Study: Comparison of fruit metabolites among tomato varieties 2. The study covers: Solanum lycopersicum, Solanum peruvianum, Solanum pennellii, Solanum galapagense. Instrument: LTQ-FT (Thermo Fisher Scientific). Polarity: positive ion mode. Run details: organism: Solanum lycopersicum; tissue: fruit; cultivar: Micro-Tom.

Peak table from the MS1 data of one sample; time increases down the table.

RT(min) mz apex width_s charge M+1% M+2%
41.60 760.559 1.0e4 15 - - -
41.60 377.047 9.4e3 38 - - -
41.60 781.561 6.0e3 8 - - -
41.60 760.518 5.3e3 18 - - -
41.63 266.233 2.8e4 20 - - -
41.63 610.263 6.2e3 10 - - -
41.65 1141.666 1.2e4 20 - - -
41.71 782.589 2.3e4 12 - - -
41.74 239.212 7.1e3 12 - - -
41.77 788.550 9.2e3 68 - - -
41.77 545.945 7.7e3 8 - - -
41.77 378.020 6.0e3 29 - - -
41.79 381.037 2.3e4 37 - - -
41.79 811.403 1.3e4 109 - - -
41.79 338.346 1.3e4 15 - - -
41.79 327.272 9.2e3 27 - - -
41.79 734.575 9.1e3 10 - - -
41.82 760.570 3.0e4 34 - - -
41.82 818.918 1.2e4 22 - - -
41.82 379.044 7.5e3 42 - - -
41.85 610.306 7.2e3 10 - - -
41.87 249.207 1.7e4 12 - - -
41.87 1124.647 6.6e3 22 - - -
41.90 309.998 1.7e4 17 - - -
41.93 249.206 2.5e4 26 - - -
41.93 308.001 2.0e4 48 - - -
41.93 812.622 1.4e4 79 - - -
41.93 380.040 8.6e3 71 - - -
41.93 338.348 7.2e3 35 - - -
41.96 782.588 2.3e4 32 - - -
41.99 782.552 4.2e4 59 - - -
42.01 541.283 3.5e4 233 - - -
42.01 760.618 5.9e3 12 - - -
42.08 760.518 5.6e3 19 - - -
42.10 1102.632 4.9e3 16 - - -
42.13 266.233 3.0e4 23 - - -
42.13 810.886 1.2e4 39 - - -
42.16 541.616 1.0e4 23 - - -
42.16 785.582 7.0e3 13 - - -
42.16 810.847 5.3e3 18 - - -
42.20 309.998 2.0e4 27 - - -
42.20 610.305 8.3e3 20 - - -
42.20 541.274 5.4e3 14 - - -
42.22 378.039 4.9e4 45 - - -
42.22 327.272 1.2e4 14 - - -
42.22 540.622 1.0e4 48 - - -
42.25 810.385 1.4e4 68 - - -
42.25 786.622 8.0e3 20 - - -
42.28 381.036 2.3e4 23 - - -
42.28 810.437 1.4e4 96 - - -
42.28 239.212 9.8e3 30 - - -
42.28 786.635 6.8e3 35 - - -
42.28 376.050 6.4e3 45 - - -
42.28 609.311 6.4e3 20 - - -
42.28 376.010 5.2e3 18 - - -
42.37 249.206 2.3e4 9 - - -
42.37 308.001 1.8e4 14 - - -
42.37 142.098 9.6e3 18 - - -
42.37 345.283 7.6e3 12 - - -
42.40 266.233 2.9e4 23 - - -
42.40 718.524 7.6e3 32 - - -
42.43 469.355 4.5e4 503 - - -
42.43 1118.689 1.2e4 16 - - -
42.43 758.540 9.0e3 19 - - -
42.46 818.916 1.4e4 24 - - -
42.46 540.957 7.7e3 52 - - -
42.46 378.020 5.5e3 26 - - -
42.49 249.206 2.3e4 9 - - -
42.49 308.001 2.3e4 15 - - -
42.49 786.563 7.5e3 19 - - -
42.55 760.517 7.4e3 18 - - -
42.58 382.030 2.0e4 87 - - -
42.58 717.424 1.4e4 9 - - -
42.58 541.275 7.1e3 10 - - -
42.61 380.042 7.0e3 29 - - -
42.64 309.998 2.0e4 12 - - -
42.64 698.487 1.3e4 118 - - -
42.64 810.939 9.8e3 57 - - -
42.64 798.570 9.0e3 23 - - -
42.64 379.044 8.8e3 34 - - -
42.66 1124.647 8.9e3 26 - - -
42.66 142.098 8.9e3 17 - - -
42.66 610.212 7.6e3 17 - - -
42.75 610.338 6.8e3 17 - - -
42.80 818.921 1.1e4 13 - - -
42.80 745.561 8.6e3 18 - - -
42.80 377.046 6.4e3 23 - - -
42.83 309.998 2.2e4 19 - - -
42.83 249.206 2.1e4 16 - - -
42.83 783.545 1.2e4 34 - - -
42.83 143.061 1.1e4 15 - - -
42.83 541.619 1.1e4 42 - - -
42.86 540.604 1.8e4 13 3 102 -
42.86 761.573 1.5e4 17 - - -
42.86 1101.662 8.6e3 38 - - -
42.88 382.031 1.6e4 16 - - -
42.91 498.348 1.3e4 14 - - -
42.98 1104.620 1.8e4 16 - - -
42.98 239.212 7.7e3 6 - - -
43.01 496.348 4.1e4 16 - - -
43.01 376.050 6.9e3 29 - - -
43.04 266.233 2.5e4 19 - - -
43.04 345.283 1.2e4 68 - - -
43.04 1103.710 1.1e4 22 - - -
43.04 380.043 8.2e3 24 - - -
43.06 249.206 2.0e4 6 - - -
43.06 540.957 8.8e3 8 - - -
43.06 610.214 7.7e3 20 - - -
43.09 760.568 3.8e4 54 - - -
43.09 786.587 3.2e4 47 - - -
43.09 719.545 2.5e4 16 - - -
43.09 786.622 1.2e4 41 - - -
43.09 327.272 1.2e4 57 - - -
43.09 810.939 1.1e4 54 - - -
43.09 541.274 6.9e3 22 - - -
43.11 309.998 2.2e4 36 - - -
43.11 308.001 2.1e4 19 - - -
43.11 540.604 1.5e4 14 - - -
43.11 818.918 9.9e3 13 - - -
43.11 142.098 9.1e3 25 - - -
43.11 718.524 8.6e3 11 - - -
43.11 786.565 8.5e3 11 - - -
43.14 143.118 7.9e3 12 - - -
43.14 376.023 6.6e3 33 - - -
43.17 718.542 5.8e4 148 - - -
43.17 381.036 2.7e4 16 - - -
43.17 611.277 8.8e3 25 - - -
43.27 522.357 4.7e4 18 1 26 -
43.27 316.285 1.3e4 10 - - -
43.27 1253.539 1.1e4 27 - - -
43.27 1120.736 1.1e4 38 - - -
43.30 522.348 1.3e4 16 - - -
43.30 224.186 6.5e3 10 - - -
43.30 786.634 6.1e3 29 - - -
43.32 1118.731 4.0e4 655 - - -
43.32 540.957 8.7e3 11 - - -
43.38 380.041 7.5e3 63 - - -
43.38 761.608 7.4e3 19 - - -
43.38 609.408 4.0e3 11 - - -
43.41 379.035 1.6e4 25 - - -
43.41 378.019 8.4e3 38 - - -
43.41 783.544 7.9e3 10 - - -
43.43 249.206 2.3e4 33 - - -
43.43 1118.688 1.2e4 30 - - -
43.43 1132.743 9.4e3 30 - - -
43.46 818.919 1.1e4 21 - - -
43.46 540.623 9.7e3 51 - - -
43.46 609.240 8.0e3 77 - - -
43.51 759.605 6.5e3 32 - - -
43.54 716.570 1.3e4 52 - - -
43.54 1103.709 1.2e4 56 - - -
43.56 610.305 9.1e3 24 - - -
43.56 786.568 8.9e3 19 - - -
43.59 1368.869 1.1e4 17 - - -
43.59 718.524 9.4e3 30 - - -
43.59 379.043 7.0e3 8 - - -
43.62 266.233 2.7e4 47 - - -
43.62 295.227 2.3e4 9 - - -
43.62 382.030 1.8e4 14 - - -
43.62 811.403 1.4e4 55 - - -
43.62 810.450 9.7e3 16 - - -
43.64 309.998 1.8e4 14 - - -
43.64 761.609 7.8e3 27 - - -
43.64 760.519 7.2e3 25 - - -
43.64 783.592 6.8e3 16 - - -
43.67 761.573 1.5e4 44 - - -
43.67 771.577 1.3e4 60 - - -
43.67 698.488 1.2e4 45 - - -
43.67 783.544 1.0e4 11 - - -
43.67 380.044 9.9e3 16 - - -
43.70 744.557 2.4e4 101 - - -
43.72 540.604 1.6e4 40 - - -
43.72 1495.760 1.1e4 38 - - -
43.72 541.618 1.0e4 58 - - -
43.75 770.573 2.7e4 132 - - -
43.75 788.613 2.4e4 140 - - -
43.75 1124.646 1.1e4 36 - - -
43.75 1366.855 9.9e3 16 - - -
43.75 1118.689 6.0e3 8 - - -
43.85 728.528 1.3e4 83 - - -
43.85 782.605 1.0e4 17 - - -
43.85 376.023 6.6e3 30 - - -
43.88 760.570 4.0e4 30 - - -
43.88 782.553 1.9e4 28 - - -
43.90 382.030 1.5e4 16 - - -
43.93 810.379 1.2e4 8 - - -
43.93 235.176 8.5e3 14 - - -
43.93 810.957 5.4e3 16 - - -
43.93 788.547 4.9e3 11 - - -
43.96 309.999 2.3e4 23 - - -
43.96 610.297 1.3e4 14 - - -
43.98 818.417 1.4e4 8 2 88 -
43.98 415.199 8.6e3 11 - - -
44.01 782.588 1.0e4 12 - - -
44.01 311.995 9.0e3 14 - - -
44.01 718.524 7.8e3 28 - - -
44.03 697.485 2.9e4 106 - - -
44.03 249.206 2.1e4 45 - - -
44.03 470.358 1.1e4 12 - - -
44.08 745.561 7.4e3 9 - - -
44.16 266.233 2.4e4 79 - - -
44.16 702.511 2.4e4 74 1 41 -
44.16 786.569 1.4e4 15 - - -
44.16 540.604 1.4e4 46 - - -
44.16 1367.857 1.3e4 9 - - -
44.16 1118.689 9.2e3 26 - - -
44.16 235.175 8.7e3 42 - - -
44.19 786.622 1.4e4 15 - - -
44.19 786.637 6.3e3 37 - - -
44.24 1141.665 1.6e4 48 - - -
44.24 379.044 1.1e4 40 - - -
44.24 760.618 1.0e4 66 - - -
44.29 730.506 1.5e4 34 - - -
44.29 810.437 1.3e4 15 2 57 -
44.32 308.001 2.5e4 90 - - -
44.32 811.384 5.3e3 14 - - -
44.34 381.037 2.7e4 45 - - -
44.34 698.487 1.1e4 6 - - -
44.37 327.272 1.5e4 47 - - -
44.37 760.522 6.8e3 28 - - -
44.37 782.604 4.8e3 15 - - -
44.42 376.022 7.6e3 12 - - -
44.44 760.560 2.5e4 34 - - -
44.44 309.998 2.0e4 14 - - -
44.44 1366.853 1.8e4 48 - - -
44.44 736.477 1.6e4 29 - - -
44.47 761.574 1.9e4 57 - - -
44.47 771.577 1.2e4 65 - - -
44.50 786.565 7.6e3 17 - - -
44.50 380.041 7.4e3 49 - - -
44.55 541.617 1.1e4 11 - - -
44.55 738.500 9.6e3 18 - - -
44.57 762.596 3.0e4 248 - - -
44.57 1368.868 1.3e4 71 - - -
44.57 784.580 1.2e4 22 - - -
44.57 239.212 1.2e4 5 - - -
44.57 782.540 9.2e3 15 - - -
44.57 1119.694 5.5e3 12 - - -
44.62 309.999 2.3e4 11 - - -
44.62 810.383 9.0e3 20 - - -
44.62 1139.616 7.9e3 15 - - -
44.62 787.569 5.8e3 12 - - -
44.68 382.030 1.5e4 22 - - -
44.68 759.605 1.1e4 46 - - -
44.68 703.516 8.4e3 20 - - -
44.68 376.050 7.8e3 60 - - -
44.68 143.118 6.9e3 14 - - -
44.68 610.202 6.7e3 12 - - -
44.70 698.488 1.2e4 17 - - -
44.70 236.187 5.9e3 29 - - -
44.73 522.358 3.3e4 26 - - -
44.73 1366.874 1.3e4 8 - - -
44.75 1103.711 1.2e4 50 - - -
44.75 376.023 8.7e3 44 - - -
44.78 309.999 2.1e4 12 - - -
44.78 522.348 6.7e3 14 - - -
44.83 378.040 4.4e4 9 - - -
44.83 541.617 7.9e3 11 - - -
44.86 377.037 1.1e4 25 - - -
44.86 728.530 8.6e3 9 - - -
44.88 758.588 4.3e4 159 - - -
44.88 1132.748 8.5e3 25 - - -
44.91 786.586 3.3e4 19 1 56 -
44.91 766.536 2.0e4 19 - - -
44.91 860.534 1.5e4 25 - - -
44.91 327.272 1.2e4 45 - - -
44.91 736.476 9.4e3 12 - - -
44.91 787.572 5.9e3 11 - - -
44.93 760.571 5.0e4 65 - - -
44.93 758.601 1.8e4 201 - - -
44.93 810.439 1.2e4 53 - - -
44.93 758.618 1.1e4 20 - - -
44.93 239.212 1.1e4 17 - - -
44.93 838.636 1.0e4 11 - - -
44.93 1120.733 9.7e3 26 - - -
44.93 378.020 9.2e3 20 - - -
44.99 786.622 1.1e4 19 - - -
44.99 345.282 8.1e3 11 - - -
45.01 381.036 2.7e4 12 - - -
45.01 624.390 1.3e4 14 - - -
45.04 540.604 1.6e4 44 - - -
45.04 448.307 1.5e4 17 - - -
45.04 818.918 1.3e4 33 - - -
45.06 380.042 9.2e3 22 - - -
45.06 810.939 9.1e3 26 - - -
45.09 540.622 9.3e3 22 - - -
45.09 311.996 8.7e3 27 - - -
45.11 401.325 2.6e4 17 - - -
45.11 759.592 2.1e4 136 - - -
45.11 1367.857 1.9e4 59 - - -
45.11 382.030 1.8e4 63 - - -
45.11 861.539 1.0e4 8 - - -
45.11 611.275 9.1e3 14 - - -
45.11 379.043 8.8e3 14 - - -
45.14 722.509 2.9e4 19 1 51 -
45.14 610.298 1.3e4 30 - - -
45.14 1139.619 1.0e4 17 - - -
45.14 541.616 9.4e3 35 - - -
45.17 818.417 1.6e4 81 - - -
45.19 758.508 8.7e3 130 - - -
45.22 279.160 2.4e4 6 - - -
45.22 782.553 9.4e3 17 - - -
45.24 810.939 1.4e4 10 - - -
45.24 810.955 8.3e3 16 - - -
45.24 377.047 7.5e3 11 - - -
45.30 678.482 5.4e4 14 1 33 -
45.30 678.466 1.0e4 13 - - -
45.30 761.563 9.1e3 26 - - -
45.35 1070.862 1.2e4 23 - - -
45.35 1139.616 9.6e3 38 - - -
45.38 610.302 1.1e4 21 - - -
45.41 380.037 1.5e4 52 - - -
45.41 810.886 1.3e4 11 - - -
45.43 378.040 4.5e4 7 - - -
45.43 756.539 9.5e3 40 - - -
45.49 609.312 1.1e4 108 - - -
45.51 634.456 6.6e4 16 1 34 -
45.51 308.001 2.4e4 24 - - -
45.51 810.939 5.5e3 8 - - -
45.54 266.233 2.1e4 15 - - -
45.54 281.178 1.1e4 44 - - -
45.54 378.018 1.0e4 11 - - -
45.54 760.523 4.7e3 11 - - -
45.57 309.998 2.2e4 15 - - -
45.57 634.443 1.3e4 13 - - -
45.60 1009.606 1.8e4 63 - - -
45.60 249.207 1.7e4 29 - - -
45.60 448.307 1.7e4 47 - - -
45.62 308.001 2.6e4 8 - - -
45.62 610.297 1.2e4 28 - - -
45.68 761.609 9.8e3 11 - - -
45.68 540.622 8.7e3 23 - - -
45.71 590.417 1.6e4 20 - - -
45.71 611.357 1.2e4 15 - - -
45.71 771.578 9.4e3 10 - - -
45.73 400.330 1.0e4 46 - - -
45.73 235.176 8.8e3 53 - - -
45.73 541.274 7.3e3 20 - - -
45.76 1008.602 2.7e4 42 - - -
45.76 782.552 1.0e4 10 - - -
45.76 573.402 8.3e3 13 - - -
45.79 1123.643 1.6e4 31 - - -
45.79 1368.863 1.3e4 28 - - -
45.79 327.272 1.2e4 31 - - -
45.81 400.317 4.2e4 46 1 28 -
45.81 546.391 1.6e4 8 - - -
45.81 345.282 1.0e4 63 - - -
45.84 309.998 2.3e4 25 - - -
45.84 1103.707 1.1e4 18 - - -
45.84 915.609 8.2e3 13 - - -
45.84 380.042 7.6e3 25 - - -
45.87 381.037 2.6e4 50 - - -
45.87 560.418 1.3e4 13 - - -
45.87 1070.859 1.3e4 11 - - -
45.87 546.410 9.8e3 18 - - -
45.87 401.320 9.1e3 31 - - -
45.87 611.276 6.4e3 33 - - -
45.87 810.939 6.2e3 10 - - -
45.90 546.391 2.1e4 8 - - -
45.90 757.542 6.2e3 11 - - -
45.92 308.001 2.3e4 28 - - -
45.92 610.305 1.0e4 20 - - -
45.95 609.240 9.4e3 98 - - -
45.98 811.402 8.7e3 31 - - -
46.00 502.367 1.9e4 16 - - -
46.00 448.308 1.8e4 30 - - -
46.00 591.500 1.5e4 13 - - -
46.03 523.305 2.1e4 16 - - -
46.03 540.604 1.8e4 10 3 98 -
46.03 485.349 1.4e4 11 - - -
46.03 818.918 1.1e4 48 - - -
46.03 379.045 8.2e3 25 - - -
46.03 380.042 8.2e3 35 - - -
46.03 762.578 6.8e3 16 - - -
46.06 516.391 2.2e4 19 - - -
46.06 810.385 1.1e4 21 - - -
46.06 376.024 8.4e3 21 - - -
46.09 381.036 2.9e4 15 - - -
46.09 507.330 1.4e4 18 - - -
46.11 378.040 5.0e4 16 - - -
46.11 753.556 1.2e4 32 - - -
46.11 759.607 6.4e3 47 - - -
46.17 479.278 2.3e4 13 - - -
46.20 458.342 2.0e4 16 - - -
46.20 540.605 1.6e4 8 - - -
46.20 382.030 1.5e4 104 - - -
46.20 486.380 1.2e4 14 - - -
46.20 810.885 1.0e4 26 - - -
46.20 760.618 9.3e3 69 - - -
46.20 472.356 8.3e3 19 - - -
46.20 541.275 6.6e3 30 - - -
46.22 472.366 3.3e4 17 1 36 -
46.22 463.305 2.5e4 17 - - -
46.22 441.323 2.4e4 11 - - -
46.22 415.326 1.6e4 19 - - -
46.22 756.541 1.1e4 18 - - -
46.22 771.577 7.6e3 8 - - -
46.22 376.050 6.9e3 110 - - -
46.25 610.298 1.1e4 12 - - -
46.25 540.625 4.3e3 14 - - -
